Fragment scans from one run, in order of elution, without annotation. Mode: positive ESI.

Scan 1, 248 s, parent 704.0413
(644.010, 999);(443.995, 171);(525.269, 165);(519.992, 159);(645.020, 149);(196.974, 139);(279.006, 139);(511.934, 122);(498.938, 120);(602.049, 120);(100.073, 114);(348.914, 114);(414.828, 112);(686.988, 110);(552.797, 98);(677.977, 97);(666.904, 93);(697.985, 93);(337.030, 87);(573.067, 87);(473.928, 83);(478.011, 81)

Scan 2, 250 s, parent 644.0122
(644.003, 999);(193.963, 148);(602.024, 143);(508.104, 120);(249.007, 115);(426.854, 115);(405.006, 98);(582.005, 94);(518.021, 89);(620.960, 89);(555.092, 87);(536.980, 81);(469.829, 80);(390.978, 78);(451.007, 72);(379.935, 70);(455.996, 69);(540.996, 69);(549.233, 67);(639.968, 65);(316.848, 62);(541.023, 61)

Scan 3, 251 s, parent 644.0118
(644.009, 999);(602.023, 489);(603.016, 250);(438.068, 218);(638.003, 210);(585.000, 206);(453.983, 189);(559.020, 183);(556.990, 170);(640.976, 166);(387.258, 162);(456.861, 162);(493.056, 160);(512.179, 155);(562.023, 153);(250.949, 147);(617.980, 143);(179.114, 141);(268.992, 141);(523.265, 136);(619.974, 132);(228.986, 130)

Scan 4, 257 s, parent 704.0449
(644.015, 999);(464.989, 166);(526.088, 153);(326.812, 148);(269.129, 138);(273.029, 138);(195.877, 128);(415.977, 121);(504.801, 121);(186.004, 120);(479.990, 118);(645.022, 118);(315.075, 115);(233.049, 112);(602.043, 105);(599.307, 103);(367.828, 100);(455.198, 98);(524.852, 97);(686.004, 95);(465.368, 92);(644.963, 90)

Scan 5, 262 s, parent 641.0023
(602.022, 999);(604.023, 292);(525.799, 286);(136.936, 250);(228.976, 245);(540.010, 245);(582.008, 245);(491.014, 242);(603.036, 239);(210.939, 215);(520.333, 215);(556.703, 212);(204.887, 203);(442.870, 203);(538.785, 203);(411.961, 182);(558.014, 182);(359.096, 179);(372.794, 176);(326.947, 173);(512.231, 173);(481.090, 167)

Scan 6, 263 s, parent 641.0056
(602.007, 999);(301.152, 354);(538.006, 257);(540.023, 222);(229.963, 214);(223.023, 207);(116.918, 189);(597.977, 182);(637.971, 180);(602.980, 168);(210.064, 151);(175.070, 145);(527.657, 145);(337.101, 135);(494.895, 133);(389.184, 131);(344.950, 116);(560.933, 112);(393.906, 104);(602.846, 104);(638.983, 104);(539.959, 100)

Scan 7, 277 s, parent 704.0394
(644.014, 999);(208.100, 192);(602.005, 167);(375.018, 154);(277.137, 152);(356.791, 150);(515.103, 149);(517.017, 147);(577.027, 144);(590.906, 139);(394.197, 137);(697.294, 135);(485.173, 127);(639.352, 124);(702.289, 121);(181.016, 119);(457.029, 116);(562.826, 102);(371.047, 101);(462.822, 97);(526.191, 96);(176.948, 94)

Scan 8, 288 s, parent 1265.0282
(644.015, 999);(644.999, 277);(401.977, 123);(764.288, 111);(762.827, 106);(953.506, 102);(1025.958, 98);(861.908, 96);(620.829, 75);(638.915, 75);(918.740, 72);(1186.917, 71);(646.884, 70);(924.766, 70);(706.196, 68);(388.870, 67);(157.071, 66);(648.002, 66);(813.864, 66);(1039.230, 66);(645.401, 64);(1166.882, 63)

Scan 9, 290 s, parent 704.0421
(644.018, 999);(645.034, 189);(117.961, 187);(602.043, 182);(429.216, 180);(495.838, 166);(175.033, 155);(306.017, 139);(426.989, 135);(677.988, 131);(335.166, 130);(393.978, 130);(248.885, 108);(481.089, 104);(578.035, 102);(504.943, 95);(175.002, 91);(353.208, 75);(585.827, 75);(394.019, 73);(645.990, 73);(247.914, 62)

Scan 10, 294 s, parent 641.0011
(602.025, 999);(520.003, 303);(596.994, 258);(309.112, 223);(337.110, 220);(350.964, 212);(560.978, 201);(514.769, 196);(641.006, 185);(532.932, 183);(206.968, 175);(552.835, 175);(534.843, 172);(298.977, 166);(539.998, 158);(603.034, 148);(222.903, 145);(330.984, 145);(344.993, 142);(625.631, 142);(289.987, 140);(556.987, 137)

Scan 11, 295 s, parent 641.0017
(602.017, 999);(641.003, 729);(603.023, 578);(518.000, 518);(128.992, 477);(492.948, 454);(537.467, 445);(145.062, 431);(278.978, 399);(152.007, 394);(364.016, 385);(361.887, 376);(289.162, 367);(638.359, 367);(461.670, 339);(413.011, 330);(422.918, 330);(263.031, 316);(175.108, 298);(391.206, 293);(413.254, 289);(440.154, 270)

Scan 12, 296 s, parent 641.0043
(602.028, 999);(543.187, 451);(117.089, 388);(538.025, 352);(323.066, 324);(603.005, 320);(518.538, 288);(476.010, 284);(534.821, 280);(277.037, 272);(637.962, 272);(516.989, 264);(404.935, 260);(521.984, 256);(466.774, 252);(480.839, 240);(597.174, 232);(302.891, 228);(491.069, 228);(601.980, 208);(376.981, 200);(513.237, 200)

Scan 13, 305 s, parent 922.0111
(922.014, 999);(291.113, 171);(914.518, 162);(450.893, 150);(332.867, 141);(296.258, 137);(791.932, 130);(785.971, 126);(391.914, 124);(697.087, 124);(308.903, 123);(363.014, 112);(615.809, 101);(338.830, 97);(812.785, 97);(475.021, 96);(542.948, 90);(608.960, 90);(297.254, 88);(719.694, 85);(750.710, 85);(830.957, 85)

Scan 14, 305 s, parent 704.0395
(644.012, 999);(407.707, 166);(213.009, 143);(535.075, 141);(645.017, 141);(344.003, 136);(485.015, 132);(602.039, 128);(535.016, 120);(185.008, 119);(373.028, 119);(513.036, 119);(478.125, 115);(304.888, 112);(376.011, 107);(644.710, 107);(602.011, 106);(582.010, 104);(321.793, 101);(358.765, 97);(520.924, 97);(391.673, 91)

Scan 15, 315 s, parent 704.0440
(644.026, 999);(459.167, 154);(645.005, 135);(680.957, 116);(158.923, 105);(613.040, 105);(535.093, 95);(287.103, 93);(567.004, 93);(399.082, 92);(283.826, 84);(551.008, 79);(473.068, 77);(323.214, 76);(697.954, 76);(636.195, 64);(177.017, 63);(456.793, 60);(572.987, 56);(234.848, 53);(362.991, 51);(644.735, 45)

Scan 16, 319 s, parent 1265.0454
(644.015, 999);(645.016, 366);(646.758, 118);(711.959, 114);(673.039, 95);(1139.758, 95);(1133.201, 94);(904.761, 93);(642.516, 92);(904.903, 86);(634.210, 75);(365.136, 67);(641.786, 64);(913.058, 64);(484.789, 63);(552.876, 63);(607.937, 63);(1014.535, 60);(1209.001, 56);(851.148, 54);(881.715, 52);(1054.873, 50)

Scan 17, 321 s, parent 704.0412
(644.003, 999);(545.748, 195);(433.190, 153);(529.916, 148);(657.975, 143);(432.922, 138);(194.998, 136);(165.990, 120);(319.071, 115);(666.570, 115);(392.653, 112);(386.828, 108);(643.932, 108);(503.090, 105);(186.130, 100);(641.017, 95);(624.922, 92);(376.919, 87);(300.991, 82);(637.940, 82);(622.027, 71);(354.858, 69)

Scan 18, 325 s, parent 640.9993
(602.029, 999);(561.036, 379);(582.025, 354);(302.995, 340);(354.105, 319);(314.867, 294);(485.208, 294);(391.965, 256);(543.141, 256);(554.994, 256);(438.090, 224);(602.070, 207);(603.203, 207);(389.846, 203);(497.823, 200);(510.965, 182);(603.045, 168);(640.991, 165);(517.994, 161);(621.920, 158);(384.956, 151);(639.351, 151)

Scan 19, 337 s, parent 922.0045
(922.006, 999);(553.517, 149);(131.119, 139);(791.033, 136);(622.040, 119);(227.031, 117);(431.922, 117);(158.908, 116);(316.226, 103);(330.976, 103);(286.199, 102);(602.252, 100);(341.140, 95);(288.770, 88);(677.034, 83);(648.762, 81);(877.743, 80);(694.887, 78);(682.979, 77);(788.996, 74);(903.066, 74);(809.361, 69)

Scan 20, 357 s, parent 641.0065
(538.013, 999);(166.059, 903);(461.007, 880);(602.031, 637);(601.930, 614);(619.968, 592);(621.457, 577);(637.944, 570);(389.164, 525);(621.052, 525);(581.397, 511);(337.914, 503);(620.856, 496);(282.897, 481);(603.011, 466);(393.111, 459);(347.006, 444);(467.475, 444);(571.048, 414);(415.031, 407);(365.289, 392);(435.120, 392)

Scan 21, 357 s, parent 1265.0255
(644.005, 999);(1017.862, 157);(1263.099, 155);(409.185, 145);(1033.404, 141);(1036.770, 137);(227.906, 133);(302.913, 131);(1041.719, 119);(728.040, 117);(656.676, 113);(1036.962, 113);(352.935, 107);(1149.063, 107);(745.324, 105);(887.034, 105);(644.097, 103);(1092.873, 101);(824.681, 95);(644.988, 93);(1129.989, 91);(1197.038, 91)

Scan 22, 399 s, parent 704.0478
(644.001, 999);(600.857, 165);(452.143, 149);(643.107, 138);(353.892, 128);(382.743, 110);(233.090, 108);(590.935, 100);(583.940, 93);(584.842, 91);(314.938, 89);(523.075, 84);(596.903, 84);(644.994, 84);(489.782, 78);(418.156, 47)

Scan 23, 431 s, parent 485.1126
(485.117, 999);(223.066, 260);(301.062, 208);(239.024, 88);(275.951, 78);(226.064, 76);(138.126, 67);(301.971, 63);(285.061, 62);(267.023, 61);(225.044, 60);(299.066, 59);(301.929, 57);(283.050, 55);(196.926, 53);(302.062, 53);(269.004, 47);(285.022, 47);(288.294, 46);(287.009, 45);(205.088, 37);(227.028, 35)

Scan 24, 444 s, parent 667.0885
(622.024, 999);(623.031, 145);(540.010, 115);(191.127, 73);(621.543, 66);(431.139, 64);(253.141, 60);(299.133, 57);(137.064, 52);(393.969, 50);(383.224, 49);(537.041, 46);(543.005, 44);(621.903, 43);(329.955, 43);(475.983, 40);(193.048, 37);(312.893, 37);(342.394, 34);(416.948, 34);(284.057, 29);(360.794, 29)

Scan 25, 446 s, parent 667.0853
(622.026, 999);(540.004, 126);(621.919, 126);(623.028, 125);(283.175, 73);(251.019, 62);(557.997, 62);(624.014, 62);(200.879, 57);(140.063, 54);(415.972, 54);(664.392, 51);(315.095, 50);(541.064, 49);(575.224, 48);(665.356, 47);(311.958, 46);(622.112, 38);(413.971, 32);(400.874, 32);(594.032, 22)

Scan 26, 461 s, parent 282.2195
(282.218, 999);(134.096, 173);(142.980, 149);(218.867, 106)

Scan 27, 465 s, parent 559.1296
(559.126, 999);(356.063, 102);(355.072, 91);(301.049, 86);(283.046, 83);(223.060, 79);(267.002, 78);(284.999, 73);(227.039, 72);(287.012, 65);(358.061, 65);(225.052, 65);(152.047, 63);(196.983, 60);(95.088, 58);(301.212, 57);(427.014, 51);(207.027, 50);(268.001, 50);(288.005, 48);(282.050, 47);(253.196, 44)

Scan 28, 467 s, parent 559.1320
(559.134, 999);(285.010, 210);(227.045, 174);(225.059, 151);(286.999, 113);(282.048, 112);(149.129, 94);(208.032, 90);(356.064, 81);(301.052, 80);(281.038, 78);(224.060, 74);(303.047, 74);(276.040, 72);(447.972, 67);(223.062, 66);(132.097, 63);(479.867, 61);(357.070, 60);(303.975, 57);(292.107, 52);(377.065, 48)

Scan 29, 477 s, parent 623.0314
(623.036, 999);(540.008, 922);(477.991, 475);(558.020, 389);(393.972, 297);(475.996, 241);(455.990, 224);(413.980, 193);(541.010, 140);(415.978, 138);(331.959, 121);(478.990, 108);(353.952, 89);(125.992, 80);(290.929, 74);(333.954, 72);(289.942, 70);(351.964, 68);(274.931, 63);(391.976, 62);(373.970, 56);(186.965, 52)

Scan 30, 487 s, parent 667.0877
(622.023, 999);(623.013, 182);(123.008, 136);(517.198, 111);(217.085, 107);(590.132, 104);(663.626, 100);(175.034, 90);(623.066, 90);(135.140, 84);(357.064, 82);(393.967, 81);(622.965, 77);(350.222, 73);(400.711, 72);(220.927, 70);(540.001, 69);(621.935, 69);(196.863, 68);(121.010, 67);(311.307, 63);(563.362, 63)

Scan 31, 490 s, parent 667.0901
(622.029, 999);(623.016, 185);(155.023, 162);(121.013, 121);(540.010, 97);(294.225, 81);(231.084, 79);(595.431, 77);(253.106, 73);(118.966, 69);(352.280, 66);(623.072, 60);(153.000, 58);(549.493, 56);(504.321, 55);(215.140, 51);(478.001, 49);(345.783, 48);(558.002, 48);(399.866, 47);(331.959, 44);(502.396, 43)

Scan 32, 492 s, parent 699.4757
(699.475, 999);(636.915, 142);(285.002, 106);(573.632, 100);(335.814, 94);(360.767, 94);(515.013, 94);(291.193, 90);(371.132, 87);(324.806, 78);(391.854, 78);(539.299, 78);(462.700, 77);(416.113, 75);(549.066, 75);(595.411, 73);(475.175, 68);(586.711, 61);(138.181, 57);(237.108, 54);(444.038, 45)

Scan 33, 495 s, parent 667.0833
(622.028, 999);(153.063, 152);(137.001, 136);(477.979, 132);(184.888, 119);(199.245, 117);(475.985, 109);(364.285, 108);(539.981, 101);(170.988, 97);(242.850, 94);(460.657, 93);(624.054, 92);(623.021, 90);(196.862, 86);(284.818, 80);(351.961, 71);(566.004, 70);(446.740, 65);(630.221, 54);(387.779, 49);(643.575, 38)

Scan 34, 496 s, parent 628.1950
(355.070, 999);(285.014, 425);(223.063, 381);(299.065, 341);(266.997, 305);(356.073, 287);(225.046, 266);(281.050, 254);(341.018, 192);(359.030, 164);(357.073, 140);(360.030, 128);(224.066, 128);(297.089, 114);(300.066, 113);(371.094, 99);(301.062, 97);(283.056, 96);(226.044, 86);(429.085, 84);(149.043, 82);(286.010, 65)

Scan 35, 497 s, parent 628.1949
(355.071, 999);(299.061, 577);(223.063, 452);(285.010, 324);(266.999, 316);(356.071, 290);(281.050, 234);(225.044, 215);(359.031, 200);(224.065, 180);(357.067, 157);(341.017, 134);(207.033, 129);(300.063, 118);(297.083, 105);(149.044, 87);(371.103, 76);(226.042, 70);(167.056, 65);(372.101, 64);(286.013, 64);(373.076, 58)

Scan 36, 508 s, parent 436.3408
(149.021, 999);(150.023, 157);(194.997, 125);(250.984, 78);(245.172, 72);(247.003, 70);(263.061, 68);(310.309, 49);(151.074, 43)

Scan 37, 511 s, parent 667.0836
(622.028, 999);(277.152, 104);(393.022, 101);(623.043, 68);(399.179, 64);(319.213, 61);(282.804, 60);(458.002, 59);(162.012, 56);(622.283, 54);(445.007, 53);(429.294, 51);(504.990, 51);(653.368, 51);(665.289, 49);(415.109, 49);(337.252, 48);(650.457, 48);(286.811, 45);(624.019, 45);(665.560, 45);(547.006, 42)

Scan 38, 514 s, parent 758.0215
(758.018, 999);(284.812, 318);(428.246, 252);(641.430, 231);(396.970, 224);(184.071, 174);(233.178, 174);(178.123, 172);(271.978, 160);(352.252, 160);(279.994, 156);(511.376, 148);(446.969, 141);(426.759, 134);(742.553, 127);(423.125, 123);(591.173, 123);(615.709, 123);(208.057, 118);(342.770, 111);(617.559, 108);(719.484, 108)

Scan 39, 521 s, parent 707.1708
(707.173, 999);(357.063, 100);(431.082, 74);(355.066, 56);(223.054, 51);(225.065, 50);(228.040, 47);(299.066, 45);(358.068, 42);(341.014, 36);(356.076, 35);(283.042, 35);(285.010, 35);(359.069, 33);(683.020, 33);(282.041, 31);(288.006, 27);(484.998, 27);(661.445, 27);(224.063, 27);(226.043, 27);(361.799, 27)

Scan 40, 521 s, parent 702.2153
(355.072, 999);(299.061, 642);(223.066, 513);(356.068, 369);(285.007, 295);(281.049, 284);(300.062, 279);(225.042, 246);(429.094, 235);(359.035, 229);(341.017, 203);(371.110, 201);(357.071, 200);(297.086, 177);(266.997, 171);(372.106, 125);(167.054, 122);(430.091, 117);(342.025, 116);(149.041, 107);(361.027, 102);(415.032, 100)

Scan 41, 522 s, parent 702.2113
(355.071, 999);(223.065, 678);(299.063, 540);(359.028, 473);(356.074, 422);(281.054, 349);(341.020, 344);(357.070, 312);(285.009, 311);(225.043, 269);(429.094, 250);(300.061, 218);(360.031, 174);(371.105, 167);(267.001, 132);(207.031, 128);(224.067, 122);(149.044, 122);(167.056, 122);(147.065, 100);(301.061, 96);(286.010, 87)

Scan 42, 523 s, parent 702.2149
(355.068, 999);(299.061, 495);(223.062, 403);(281.049, 320);(356.070, 270);(341.021, 245);(285.004, 228);(359.023, 225);(371.102, 172);(225.041, 172);(357.067, 166);(282.054, 160);(266.999, 158);(360.027, 150);(224.061, 131);(342.018, 131);(297.082, 120);(373.087, 101);(429.084, 99);(300.063, 95);(267.997, 89);(372.100, 81)

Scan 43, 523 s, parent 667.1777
(359.035, 999);(225.046, 441);(341.021, 408);(622.027, 405);(342.018, 360);(149.049, 325);(361.029, 246);(167.053, 239);(221.090, 230);(239.100, 227);(147.063, 215);(355.079, 215);(285.006, 203);(207.031, 190);(360.037, 171);(299.052, 163);(217.119, 142);(324.980, 142);(401.968, 129);(327.992, 123);(285.809, 119);(286.005, 112)

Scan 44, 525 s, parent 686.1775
(355.073, 999);(299.070, 503);(359.033, 468);(342.013, 296);(267.018, 220);(371.101, 215);(285.007, 205);(224.060, 202);(268.975, 200);(379.075, 196);(324.979, 189);(397.214, 189);(377.256, 177);(341.022, 172);(225.050, 170);(167.049, 164);(429.091, 153);(345.022, 149);(422.073, 149);(267.999, 147);(357.069, 145);(180.991, 143)

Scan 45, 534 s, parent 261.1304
(261.128, 999);(100.036, 223);(244.132, 157);(194.086, 144);(204.862, 115);(185.099, 79)

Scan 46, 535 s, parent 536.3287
(365.168, 999);(309.108, 943);(253.041, 565);(318.795, 315);(408.785, 292);(310.110, 277);(282.284, 274);(363.788, 246);(327.108, 162);(281.292, 149);(321.109, 139);(147.974, 131);(534.514, 131);(308.816, 128);(366.170, 126);(118.094, 111);(280.859, 107);(296.864, 107);(271.800, 104);(273.793, 100);(426.802, 96);(357.048, 94)

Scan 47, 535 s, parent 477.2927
(253.045, 999);(309.104, 250);(254.050, 230);(365.165, 178);(360.857, 154);(190.906, 138);(184.888, 118);(125.085, 112);(474.401, 108);(192.022, 104);(140.906, 102);(431.332, 102);(224.121, 72);(333.141, 49);(309.718, 42)

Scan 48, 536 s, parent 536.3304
(253.041, 999);(282.282, 886);(365.175, 805);(309.113, 581);(318.796, 309);(451.781, 290);(225.047, 261);(426.812, 242);(366.175, 209);(408.785, 192);(421.234, 187);(533.350, 181);(275.283, 178);(415.798, 176);(381.803, 148);(478.089, 148);(310.335, 144);(336.807, 141);(368.995, 139);(217.107, 133);(226.042, 133);(326.814, 130)

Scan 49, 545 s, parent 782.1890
(782.180, 999);(355.072, 196);(357.059, 134);(225.043, 119);(285.005, 114);(300.062, 96);(361.024, 84);(298.065, 60);(208.029, 53);(359.047, 52);(371.100, 51);(114.094, 49);(505.108, 49);(765.926, 49);(301.065, 48);(429.088, 46);(431.080, 43);(360.032, 41);(430.105, 40);(286.178, 37);(184.071, 37);(344.039, 36)

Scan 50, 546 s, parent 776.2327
(355.069, 999);(359.025, 399);(299.061, 305);(223.062, 299);(356.074, 299);(341.017, 264);(281.050, 240);(285.005, 223);(371.094, 219);(429.088, 179);(266.999, 176);(357.061, 145);(167.056, 124);(282.053, 123);(149.042, 114);(415.047, 107);(372.099, 95);(373.079, 92);(360.034, 87);(431.078, 85);(225.041, 84);(300.066, 83)

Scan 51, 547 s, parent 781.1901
(781.187, 999);(355.059, 239);(299.056, 175);(224.069, 157);(285.007, 151);(225.042, 144);(359.023, 139);(300.065, 138);(358.073, 132);(356.069, 131);(223.060, 122);(357.066, 108);(373.101, 104);(371.107, 88);(286.015, 86);(343.013, 76);(706.490, 72);(173.082, 69);(373.358, 64);(360.031, 63);(209.032, 62);(287.007, 59)

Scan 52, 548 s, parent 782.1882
(782.180, 999);(357.065, 363);(356.062, 305);(360.090, 249);(190.896, 226);(173.095, 201);(168.918, 185);(290.812, 178);(612.438, 174);(360.010, 170);(226.070, 160);(313.272, 153);(352.806, 151);(263.168, 149);(344.018, 129);(371.099, 124);(343.030, 122);(284.054, 116);(299.062, 114);(665.445, 114);(227.043, 112);(158.934, 108)

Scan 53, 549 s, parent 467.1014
(467.098, 999);(123.118, 59);(361.839, 56);(206.001, 51);(327.971, 49);(277.139, 38);(285.010, 36);(254.048, 29);(337.074, 28);(464.320, 28);(215.156, 27);(343.016, 22)

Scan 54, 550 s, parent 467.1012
(362.014, 999);(279.119, 947);(361.027, 905);(225.039, 759);(276.863, 739);(449.053, 708);(464.387, 676);(361.282, 603)

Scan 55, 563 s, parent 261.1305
(261.131, 999);(217.172, 117);(151.098, 105);(126.974, 101);(228.892, 99);(187.112, 49);(202.866, 49)

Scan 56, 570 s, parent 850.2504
(355.071, 999);(299.064, 342);(356.073, 283);(357.068, 260);(359.033, 245);(223.064, 243);(371.096, 226);(285.010, 209);(429.090, 202);(341.021, 151);(342.023, 114);(430.087, 105);(281.050, 103);(225.046, 103);(267.000, 98);(372.101, 81);(373.087, 77);(224.070, 74);(445.121, 71);(167.057, 69);(239.097, 59);(287.010, 51)

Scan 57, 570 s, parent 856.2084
(856.206, 999);(355.070, 250);(357.068, 182);(356.069, 116);(299.063, 64);(358.066, 55);(361.024, 54);(372.103, 46);(239.096, 44);(431.081, 42);(344.013, 41);(223.055, 37);(301.059, 37);(285.007, 37);(371.104, 37);(432.080, 35);(343.008, 35);(363.021, 33);(281.049, 33);(225.055, 32);(287.014, 31);(373.096, 30)

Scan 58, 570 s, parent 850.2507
(355.068, 999);(356.071, 298);(359.027, 259);(429.087, 257);(371.100, 238);(299.061, 235);(285.007, 216);(223.064, 208);(357.067, 198);(341.017, 171);(281.048, 161);(266.997, 112);(360.028, 100);(225.042, 89);(167.056, 82);(372.099, 77);(286.008, 72);(445.119, 71);(373.094, 67);(430.085, 66);(297.082, 59);(431.086, 55)

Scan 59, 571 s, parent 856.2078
(856.209, 999);(356.073, 208);(355.069, 205);(357.068, 175);(299.061, 99);(371.102, 96);(285.014, 94);(286.007, 83);(300.062, 82);(431.085, 78);(223.067, 74);(301.059, 69);(358.068, 62);(359.034, 61);(430.092, 60);(281.049, 56);(224.067, 53);(447.125, 51);(373.097, 50);(343.016, 49);(167.056, 48);(432.087, 47)

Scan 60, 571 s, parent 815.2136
(355.070, 999);(299.063, 632);(356.070, 391);(281.052, 387);(239.096, 374);(221.085, 347);(285.009, 342);(149.044, 288);(359.029, 254);(167.055, 240);(357.070, 192);(225.043, 174);(300.063, 172);(341.020, 166);(344.980, 166);(266.997, 163);(147.067, 163);(360.032, 137);(415.040, 120);(282.049, 117);(240.095, 104);(286.011, 100)

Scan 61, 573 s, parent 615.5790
(615.571, 999);(312.979, 119);(277.151, 113);(233.051, 104);(557.983, 102);(120.025, 95);(257.152, 87);(421.163, 67);(190.893, 63);(415.170, 57);(559.510, 53);(571.119, 51);(515.329, 48);(315.938, 35);(521.414, 35)

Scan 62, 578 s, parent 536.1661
(299.062, 999);(281.052, 738);(167.058, 405);(300.066, 316);(318.793, 260);(453.788, 226);(149.046, 214);(408.787, 205);(283.046, 203);(344.982, 199);(415.033, 195);(301.061, 190);(341.018, 185);(416.037, 162);(282.280, 147);(326.957, 139);(363.795, 135);(359.033, 131);(282.057, 129);(223.064, 119);(147.065, 117);(417.034, 107)

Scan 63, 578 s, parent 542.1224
(542.123, 999);(147.066, 42);(480.987, 39);(362.020, 34);(149.028, 32);(283.042, 31);(301.047, 30);(343.014, 30);(208.035, 27);(167.058, 26);(359.013, 26);(285.073, 26);(168.059, 25);(372.166, 25);(180.989, 25);(540.549, 25);(153.093, 24);(345.974, 24);(151.045, 24);(284.816, 23);(502.242, 23);(282.059, 22)

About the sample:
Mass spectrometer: maXis
Run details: run type: blank; method: reverse phase C18, ESI positive, maXis Q-TOF
Study: IIN - Fungus-growing T. septentrionalis Gardens Extracts LC-MS/MS
Accession: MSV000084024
